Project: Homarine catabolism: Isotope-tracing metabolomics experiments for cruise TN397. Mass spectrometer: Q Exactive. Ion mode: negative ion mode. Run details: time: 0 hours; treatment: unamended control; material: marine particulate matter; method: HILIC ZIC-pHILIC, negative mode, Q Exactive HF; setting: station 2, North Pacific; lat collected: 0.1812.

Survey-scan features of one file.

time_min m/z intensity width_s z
5.18 126.9040 5.3e4 22 -
5.19 211.9118 9.3e4 16 -
5.19 249.1779 5.9e4 7 -
5.19 212.2353 5.8e4 11 -
5.21 79.0290 1.8e5 12 -
5.21 167.0343 1.6e5 26 -
5.21 146.0351 1.5e5 45 -
5.21 154.0614 9.1e4 7 -
5.21 237.0893 7.4e4 8 -
5.21 106.0969 7.2e4 11 -
5.21 221.1545 7.1e4 20 -
5.21 149.0542 6.5e4 9 -
5.21 99.0553 5.9e4 9 -
5.21 109.9409 5.7e4 15 -
5.21 132.0194 5.0e4 15 -
5.27 74.9896 6.7e4 14 -
5.28 101.0597 2.3e5 208 -
5.28 114.9353 1.3e5 6 -
5.28 230.1047 7.2e4 24 -
5.28 191.0569 6.9e4 39 -
5.28 205.0727 5.5e4 7 -
5.28 172.0703 4.8e4 5 -
5.30 213.0890 1.1e5 15 -
5.30 137.0541 6.4e4 20 -
5.30 134.8937 6.0e4 43 -
5.30 164.0571 5.3e4 20 -
5.30 124.0588 5.0e4 17 -
5.31 91.0392 5.1e4 8 -
5.35 61.0362 1.0e5 16 -
5.36 147.0555 5.2e4 5 -
5.36 151.0391 4.9e4 6 -
5.38 213.0891 1.2e5 15 -
5.38 96.9837 1.1e5 36 -
5.38 78.9657 5.8e4 14 -
5.39 98.9657 2.8e5 10 -
5.39 235.1213 1.1e5 80 -
5.39 212.2359 5.7e4 11 -
5.41 101.0345 5.8e4 11 -
5.42 146.0464 9.6e4 8 -
5.42 193.0727 6.6e4 16 -
5.42 132.0386 5.0e4 10 -
5.47 61.0012 4.1e5 11 -
5.47 112.0142 5.8e4 8 -
5.47 124.0391 5.5e4 8 -
5.48 83.0433 5.2e4 11 -
5.50 117.0197 1.2e5 16 -
5.50 159.0303 6.9e4 17 -
5.50 158.0351 6.0e4 9 -
5.50 151.0697 4.7e4 8 -
5.53 125.0459 4.9e4 20 -
5.53 239.1129 4.3e4 11 -
5.54 154.9466 6.2e4 9 -
5.54 93.0195 5.8e4 21 -
5.54 107.0602 5.7e4 23 -
5.54 211.9118 4.9e4 8 -
5.54 80.0106 4.3e4 22 -
5.57 214.0803 8.8e4 26 -
5.57 117.0910 7.0e4 29 -
5.57 117.0546 4.6e4 5 -
5.60 268.9463 4.7e4 10 -
5.60 159.0767 4.4e4 14 -
5.62 96.0192 6.3e4 23 -
5.63 199.1700 7.4e4 38 -
5.65 91.0210 2.9e5 284 -
5.65 92.0260 6.5e4 10 -
5.66 79.9562 1.3e5 45 -
5.66 213.0889 8.3e4 8 -
5.66 191.0569 6.5e4 17 -
5.66 100.0029 6.0e4 13 -
5.66 473.2829 4.9e4 33 -
5.68 98.9657 2.9e5 10 -
5.68 157.0112 7.0e4 19 -
5.69 61.0005 5.6e5 29 -
5.69 124.0587 4.4e4 9 -
5.71 128.0344 6.5e4 15 -
5.71 226.9270 4.8e4 36 -
5.72 82.0481 5.9e4 21 -
5.72 139.9372 5.6e4 39 -
5.72 117.0910 5.2e4 18 -
5.74 61.0271 1.1e5 27 -
5.75 112.0141 5.4e4 13 -
5.75 115.0139 4.3e4 10 -
5.77 189.0889 6.8e4 5 -
5.77 61.0431 6.6e4 13 -
5.79 223.0736 5.1e4 11 -
5.79 116.9335 5.1e4 5 -
5.80 176.0571 6.8e4 22 -
5.80 109.9410 6.4e4 45 -
5.80 200.0574 6.1e4 39 -
5.80 117.9277 4.3e4 5 -
5.82 76.9868 5.6e5 7 -
5.82 86.0236 4.5e5 208 -
5.82 97.0396 4.4e5 59 -
5.82 84.0192 2.6e5 30 -
5.82 114.0186 1.9e5 12 -
5.82 200.0938 1.8e5 24 -
5.82 148.0620 1.7e5 40 -
5.82 94.0400 1.7e5 7 -
5.82 187.0620 1.6e5 32 -
5.82 152.0457 1.5e5 27 -
5.82 138.0300 1.4e5 36 -
5.82 84.0444 1.2e5 11 -
5.82 143.0354 1.1e5 14 -
5.82 134.0589 1.0e5 5 -
5.82 147.0555 8.3e4 22 -
5.82 218.1046 7.9e4 33 -
5.82 105.9824 6.8e4 5 -
5.82 178.0728 6.7e4 31 -
5.82 132.0386 6.0e4 23 -
5.83 238.1277 6.9e4 44 -
5.83 164.0652 6.4e4 26 -
5.83 214.0787 5.6e4 10 -
5.85 214.0812 8.6e4 13 -
5.85 151.0505 6.9e4 42 -
5.85 292.1924 5.4e4 6 -
5.85 122.0543 4.8e4 15 -
5.86 132.0194 5.6e4 29 -
5.86 261.1095 5.1e4 7 -
5.88 90.0266 1.7e5 58 -
5.88 155.0355 1.2e5 10 -
5.88 119.0353 9.3e4 19 -
5.88 154.0613 8.2e4 11 -
5.88 230.1047 7.6e4 51 -
5.88 123.0302 6.5e4 13 -
5.88 108.0322 5.8e4 22 -
5.88 172.0702 5.5e4 27 -
5.89 137.9396 3.3e5 223 -
5.89 255.0998 6.1e4 8 -
5.92 198.0782 2.3e5 23 -
5.92 177.0411 7.9e4 10 -
5.92 170.0466 6.8e4 17 -
5.92 85.0032 6.3e4 15 -
5.92 97.0032 6.2e4 17 -
5.92 126.0663 5.5e4 19 -
5.92 115.0139 4.5e4 24 -
5.94 138.0664 4.1e5 29 -
5.94 134.0714 3.1e5 41 -
5.94 123.0666 2.3e5 34 -
5.94 126.0299 7.4e4 39 -
5.94 124.0587 4.6e4 10 -
5.95 90.0086 5.3e5 25 -
5.95 190.0730 2.1e5 37 -
5.95 213.0891 1.6e5 32 -
5.95 137.0459 1.3e5 23 -
5.95 237.0893 1.0e5 22 -
5.95 196.0624 1.0e5 23 -
5.95 96.0192 7.5e4 7 -
5.95 205.0727 7.3e4 10 -
5.95 160.0702 6.5e4 24 -
5.95 193.0727 6.0e4 16 -
5.95 110.0713 5.9e4 23 -
5.95 158.0352 5.4e4 9 -
5.97 149.0541 5.3e4 22 -
5.97 125.0539 4.9e4 21 -
5.98 61.9981 1.4e5 48 -
5.98 171.1383 8.2e4 50 -
5.98 131.0434 6.0e4 16 -
5.98 172.0510 5.8e4 14 -
5.98 189.0889 5.2e4 8 -
5.98 224.0940 4.7e4 12 -
5.98 249.0980 4.5e4 7 -
5.98 179.0933 4.5e4 23 -
6.00 96.9763 3.3e5 135 -
6.00 191.0933 1.4e5 21 -
6.00 114.9352 9.6e4 60 -
6.00 214.0799 9.3e4 21 -
6.00 293.1764 8.5e4 11 -
6.00 140.9854 7.5e4 35 -
6.00 199.0620 6.6e4 25 -
6.00 311.1688 6.3e4 13 -
6.00 78.9177 4.8e4 14 -
6.01 109.0509 1.2e5 22 -
6.01 137.0711 6.3e4 41 -
6.01 242.1045 4.8e4 6 -
6.03 117.0197 1.3e5 11 -
6.03 125.0710 8.2e4 40 -
6.03 187.0984 6.1e4 15 -
6.03 165.0408 4.7e4 11 -
6.06 165.0775 1.9e5 40 -
6.06 94.0287 1.8e5 43 -
6.06 174.0666 1.3e5 24 -
6.06 66.0166 8.9e4 20 -
6.06 96.0444 7.9e4 41 -
6.06 154.0614 7.7e4 9 -
6.06 229.0844 7.0e4 14 -
6.06 158.0546 6.8e4 12 -
6.06 215.1046 4.8e4 9 -
6.06 107.0603 4.4e4 13 -
6.07 116.0244 3.5e5 31 -
6.07 152.0379 1.7e5 17 -
6.07 205.1595 1.6e5 121 -
6.09 98.9657 2.7e5 26 -
6.09 156.0559 1.2e5 35 -
6.09 61.0271 1.1e5 11 -
6.09 134.0463 9.5e4 12 -
6.09 178.0616 8.6e4 20 -
6.09 201.0890 8.1e4 14 -
6.09 164.0571 7.2e4 21 -
6.09 176.0572 7.2e4 32 -
6.09 193.0728 6.9e4 14 -
